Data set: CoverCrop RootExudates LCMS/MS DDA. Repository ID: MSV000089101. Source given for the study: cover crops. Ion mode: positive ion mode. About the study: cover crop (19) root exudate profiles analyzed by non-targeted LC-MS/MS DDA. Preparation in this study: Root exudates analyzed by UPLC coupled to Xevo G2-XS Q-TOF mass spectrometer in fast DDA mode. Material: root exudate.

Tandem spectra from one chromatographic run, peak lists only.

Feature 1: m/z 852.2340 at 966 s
[190.946, 0.488]
[430.277, 0.419]
[445.149, 0.698]
[449.902, 0.674]
[461.973, 0.488]
[507.945, 0.465]
[514.378, 1.000]
[522.252, 0.558]
[604.112, 0.535]
[638.814, 0.465]
[643.453, 0.419]
[644.467, 0.465]
[653.582, 0.511]
[674.929, 0.558]
[682.199, 0.954]
[718.954, 0.511]
[808.159, 0.535]
[814.784, 0.419]
[823.505, 0.628]
[828.696, 0.419]
[843.657, 0.558]

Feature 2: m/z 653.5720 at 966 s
[174.002, 0.322]
[177.047, 0.322]
[301.147, 0.643]
[355.073, 0.661]
[412.081, 0.357]
[449.283, 0.732]
[495.320, 0.357]
[499.340, 0.411]
[534.361, 0.322]
[538.106, 1.000]
[561.346, 0.322]

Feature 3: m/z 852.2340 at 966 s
[295.159, 0.051]
[466.931, 0.056]
[520.581, 0.064]
[551.511, 0.051]
[618.114, 0.056]
[649.022, 0.064]
[687.789, 0.053]
[732.521, 0.079]
[755.483, 0.048]
[767.336, 0.051]
[769.515, 0.173]
[794.341, 0.059]
[795.558, 0.074]
[824.890, 0.059]
[852.229, 1.000]

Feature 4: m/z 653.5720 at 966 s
[143.085, 0.053]
[204.027, 0.024]
[337.354, 0.030]
[396.734, 0.025]
[400.995, 0.030]
[418.841, 0.023]
[484.916, 0.028]
[607.360, 0.038]
[612.977, 0.028]
[640.420, 0.030]
[653.582, 1.000]

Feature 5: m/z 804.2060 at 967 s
[133.985, 0.045]
[202.942, 0.059]
[207.113, 0.114]
[233.186, 0.057]
[455.317, 0.050]
[473.139, 0.052]
[505.337, 0.048]
[582.970, 0.041]
[611.431, 0.045]
[617.182, 0.061]
[675.953, 0.045]
[692.152, 0.145]
[706.640, 0.045]
[715.782, 0.059]
[729.569, 0.041]
[730.568, 0.148]
[764.147, 0.064]
[804.205, 1.000]

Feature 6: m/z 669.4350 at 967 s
[112.960, 0.765]
[241.966, 0.706]
[327.256, 0.882]
[333.182, 0.882]
[357.213, 0.588]
[416.258, 0.588]
[489.076, 1.000]
[522.032, 0.529]
[537.333, 0.529]
[549.352, 0.735]
[624.353, 0.647]
[624.394, 0.588]
[629.450, 0.618]
[631.491, 0.559]
[639.913, 0.676]

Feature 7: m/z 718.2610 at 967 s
[201.133, 0.397]
[215.157, 1.000]
[267.276, 0.485]
[381.080, 0.294]
[419.262, 0.985]
[476.327, 0.485]
[498.112, 0.471]
[605.455, 0.382]
[631.594, 0.309]
[634.312, 0.309]
[696.133, 0.618]
[696.461, 0.412]

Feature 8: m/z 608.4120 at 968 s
[118.974, 0.771]
[267.004, 0.459]
[281.049, 0.344]
[309.711, 0.312]
[323.060, 0.295]
[336.926, 0.410]
[341.360, 0.377]
[342.364, 0.754]
[355.069, 0.623]
[355.368, 0.394]
[480.158, 0.787]
[500.305, 0.377]
[506.864, 0.295]
[573.279, 0.295]
[601.470, 0.312]
[608.411, 1.000]

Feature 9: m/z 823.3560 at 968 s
[95.084, 1.000]
[379.920, 0.455]
[413.249, 0.409]
[519.155, 0.568]
[528.021, 0.455]
[647.414, 0.409]
[686.453, 0.500]
[800.855, 0.545]
[808.943, 0.591]
[820.658, 0.659]

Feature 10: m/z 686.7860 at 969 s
[117.086, 0.457]
[439.348, 0.296]
[449.940, 0.346]
[467.308, 0.457]
[468.784, 0.259]
[499.303, 0.259]
[631.836, 0.296]
[636.636, 0.408]
[644.713, 0.333]
[663.269, 0.494]
[663.612, 0.259]
[679.853, 0.481]
[682.072, 1.000]
[682.717, 0.296]
[684.760, 0.272]

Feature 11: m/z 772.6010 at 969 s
[104.105, 0.060]
[175.144, 0.079]
[184.981, 0.074]
[219.844, 0.055]
[222.086, 0.218]
[239.039, 0.074]
[250.143, 0.194]
[291.218, 0.076]
[343.123, 0.049]
[351.218, 0.068]
[356.079, 0.071]
[359.260, 0.063]
[459.332, 0.063]
[494.267, 0.090]
[504.986, 0.106]
[561.413, 0.055]
[577.975, 0.207]
[595.727, 0.065]
[634.761, 0.068]
[651.331, 0.063]
[661.568, 0.082]
[665.421, 0.060]
[668.402, 0.090]
[681.437, 0.076]
[772.598, 1.000]

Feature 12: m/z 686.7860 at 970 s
[132.963, 0.600]
[175.040, 1.000]
[177.115, 0.625]
[221.042, 0.675]
[325.254, 0.725]
[528.467, 0.525]
[535.493, 0.625]
[589.366, 0.625]
[602.376, 0.550]
[621.437, 0.675]
[625.920, 0.500]
[629.596, 0.550]
[630.448, 0.925]
[667.818, 0.625]
[680.479, 0.500]
[683.387, 0.925]

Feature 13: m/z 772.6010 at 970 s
[99.118, 0.076]
[211.206, 0.041]
[221.094, 0.073]
[235.913, 0.041]
[243.057, 0.085]
[279.174, 0.044]
[281.047, 0.067]
[310.908, 0.046]
[359.991, 0.147]
[389.260, 0.067]
[453.299, 0.041]
[485.203, 0.041]
[530.515, 0.062]
[601.251, 0.055]
[614.981, 0.048]
[699.563, 0.041]
[728.609, 0.055]
[732.958, 0.060]
[733.418, 0.062]
[758.493, 0.076]
[759.341, 0.046]
[764.597, 0.087]
[772.603, 1.000]

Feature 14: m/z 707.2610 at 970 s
[101.075, 0.464]
[109.099, 0.439]
[242.932, 0.732]
[264.910, 0.634]
[280.979, 0.512]
[364.142, 0.488]
[379.100, 0.464]
[409.954, 0.634]
[441.299, 0.561]
[476.273, 0.439]
[487.004, 0.439]
[551.317, 1.000]
[584.395, 0.512]
[588.404, 0.512]
[606.346, 0.488]
[607.379, 0.512]
[607.407, 0.586]
[662.421, 0.464]
[663.445, 1.000]
[663.467, 0.586]
[688.138, 0.854]

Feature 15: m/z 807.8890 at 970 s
[155.178, 0.345]
[243.950, 0.569]
[302.182, 0.345]
[321.172, 0.379]
[369.386, 0.483]
[370.388, 0.414]
[616.472, 1.000]
[679.430, 0.345]
[723.591, 0.397]
[739.582, 0.362]
[756.817, 0.362]
[766.218, 0.328]
[780.400, 0.362]
[786.218, 0.397]
[788.280, 0.517]

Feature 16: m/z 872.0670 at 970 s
[190.963, 0.652]
[253.065, 0.442]
[541.098, 0.419]
[569.411, 0.465]
[611.892, 0.442]
[617.330, 0.512]
[621.474, 0.442]
[727.017, 0.977]
[743.730, 0.465]
[757.321, 0.558]
[772.697, 0.419]
[801.871, 1.000]
[837.611, 0.558]
[845.620, 0.558]

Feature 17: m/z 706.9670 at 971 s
[207.039, 0.077]
[231.163, 0.069]
[249.032, 0.060]
[250.918, 0.143]
[256.955, 0.066]
[273.198, 0.115]
[427.822, 0.054]
[440.071, 0.057]
[512.320, 0.069]
[574.622, 0.052]
[607.397, 0.066]
[627.597, 0.080]
[663.455, 0.355]
[663.476, 0.235]
[664.460, 0.089]
[706.973, 1.000]

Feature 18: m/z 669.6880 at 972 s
[313.192, 0.352]
[380.235, 0.389]
[391.328, 0.500]
[409.771, 0.926]
[440.287, 0.389]
[501.187, 0.722]
[518.338, 0.426]
[568.366, 0.389]
[588.963, 0.333]
[590.374, 1.000]
[619.405, 0.352]
[625.437, 0.370]
[651.028, 0.426]
[654.565, 0.407]

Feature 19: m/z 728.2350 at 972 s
[255.235, 0.746]
[257.118, 0.797]
[331.208, 0.322]
[394.956, 0.305]
[466.808, 0.797]
[496.335, 0.407]
[551.511, 0.305]
[567.348, 0.610]
[586.312, 0.746]
[625.624, 0.305]
[628.541, 0.305]
[668.613, 0.322]
[682.583, 0.458]
[683.280, 1.000]
[686.457, 0.339]
[687.429, 0.322]
[687.458, 0.424]
[706.983, 0.610]

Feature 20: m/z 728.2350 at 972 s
[117.090, 0.424]
[118.094, 0.303]
[186.120, 0.348]
[253.961, 0.288]
[257.069, 0.545]
[323.014, 0.303]
[379.117, 0.273]
[406.938, 0.273]
[413.667, 0.379]
[427.409, 0.621]
[504.334, 0.318]
[555.213, 0.470]
[557.544, 0.318]
[627.376, 0.273]
[686.458, 0.348]
[687.447, 1.000]
[700.474, 0.318]
[701.449, 0.318]
[705.465, 0.379]
[714.133, 0.273]

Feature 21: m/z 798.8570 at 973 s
[147.099, 0.098]
[174.995, 0.098]
[218.921, 0.098]
[225.884, 0.098]
[255.150, 0.142]
[367.080, 0.186]
[487.143, 0.186]
[492.383, 0.137]
[519.838, 0.109]
[586.564, 0.191]
[605.874, 0.104]
[618.823, 0.180]
[623.418, 0.208]
[647.998, 0.148]
[681.448, 0.098]
[733.483, 0.109]
[758.542, 0.120]
[783.021, 0.169]
[798.865, 1.000]

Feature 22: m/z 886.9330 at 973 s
[219.152, 0.070]
[273.071, 0.073]
[461.245, 0.088]
[547.373, 0.110]
[656.633, 0.095]
[671.681, 0.092]
[691.062, 0.132]
[703.305, 0.066]
[717.414, 0.136]
[722.952, 0.077]
[753.473, 0.158]
[793.379, 0.073]
[802.724, 0.070]
[804.221, 0.216]
[841.101, 0.070]
[886.943, 1.000]

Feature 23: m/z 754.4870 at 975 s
[167.144, 0.429]
[175.131, 0.500]
[262.024, 0.476]
[301.092, 0.476]
[327.201, 0.500]
[327.784, 1.000]
[335.267, 0.453]
[448.980, 0.429]
[517.478, 0.667]
[540.923, 0.476]
[572.995, 0.691]
[590.735, 0.524]
[605.810, 0.905]
[622.895, 0.476]
[623.413, 0.476]
[663.484, 0.429]
[718.608, 0.595]
[735.483, 0.571]

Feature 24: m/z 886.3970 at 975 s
[209.117, 0.667]
[241.099, 0.606]
[246.085, 0.606]
[281.188, 0.606]
[295.116, 0.818]
[362.009, 0.606]
[363.012, 0.545]
[549.684, 0.758]
[562.394, 0.545]
[583.719, 0.576]
[630.535, 0.576]
[657.575, 0.848]
[722.229, 0.606]
[726.186, 1.000]
[802.071, 0.727]
[825.769, 0.545]
[846.512, 0.606]

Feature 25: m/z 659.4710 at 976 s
[209.088, 0.606]
[267.036, 1.000]
[284.302, 0.606]
[385.060, 0.546]
[439.341, 0.606]
[491.286, 0.636]
[611.394, 0.546]

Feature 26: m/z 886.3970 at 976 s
[69.046, 0.707]
[81.074, 0.397]
[117.095, 0.345]
[207.026, 0.431]
[263.070, 0.655]
[264.162, 0.310]
[284.219, 0.328]
[302.077, 0.397]
[369.355, 0.362]
[528.812, 0.328]
[593.397, 0.569]
[618.927, 1.000]
[629.487, 0.379]
[720.689, 0.362]
[751.513, 0.345]
[751.982, 0.845]
[781.425, 0.328]
[802.031, 0.724]
[815.246, 0.466]
[852.586, 0.448]

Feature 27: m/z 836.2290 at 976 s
[117.098, 0.232]
[149.061, 0.100]
[208.046, 0.100]
[213.102, 0.100]
[222.085, 0.219]
[283.036, 0.205]
[283.044, 0.661]
[331.219, 0.123]
[350.033, 0.100]
[353.081, 0.169]
[355.074, 0.255]
[357.067, 0.205]
[357.085, 0.200]
[359.060, 0.105]
[359.074, 0.108]
[359.089, 0.169]
[402.865, 0.159]
[431.087, 0.105]
[505.094, 0.137]
[580.138, 0.137]
[580.913, 0.114]
[633.300, 0.114]
[662.468, 0.146]
[666.845, 0.105]
[740.577, 0.137]
[807.520, 0.123]
[815.745, 0.109]
[836.235, 1.000]

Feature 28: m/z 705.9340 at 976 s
[69.069, 0.476]
[303.141, 0.429]
[359.189, 0.429]
[441.287, 0.476]
[450.280, 0.452]
[465.068, 0.500]
[490.106, 0.738]
[540.493, 0.548]
[559.480, 0.500]
[608.307, 0.548]
[624.947, 1.000]
[625.133, 0.929]
[637.399, 0.476]
[689.683, 0.619]
[698.406, 0.595]

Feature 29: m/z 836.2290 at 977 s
[59.050, 0.227]
[115.077, 0.284]
[141.166, 0.227]
[161.125, 0.454]
[174.124, 0.318]
[221.088, 0.863]
[231.164, 0.261]
[281.057, 0.500]
[283.044, 0.852]
[355.077, 0.477]
[356.067, 0.909]
[357.063, 0.725]
[357.077, 0.763]
[358.072, 1.000]
[373.083, 0.273]
[417.033, 0.239]
[430.100, 0.341]
[431.093, 0.477]
[446.130, 0.261]
[482.303, 0.239]
[493.016, 0.341]
[496.855, 0.420]
[507.105, 0.863]
[553.003, 0.239]
[640.092, 0.239]
[720.980, 0.829]
[800.612, 0.307]
[801.638, 0.273]

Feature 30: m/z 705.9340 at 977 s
[214.018, 0.342]
[271.252, 0.291]
[311.178, 0.253]
[315.156, 0.253]
[315.195, 0.266]
[454.287, 0.291]
[459.024, 0.228]
[475.330, 1.000]
[488.906, 0.253]
[493.309, 0.291]
[533.400, 0.304]
[551.334, 0.291]
[570.367, 0.241]
[575.152, 0.228]
[587.433, 0.241]
[616.925, 0.253]
[621.414, 0.228]
[627.413, 0.380]
[649.450, 0.456]
[665.931, 0.253]
[671.635, 0.228]
[683.415, 0.228]
[686.788, 0.253]
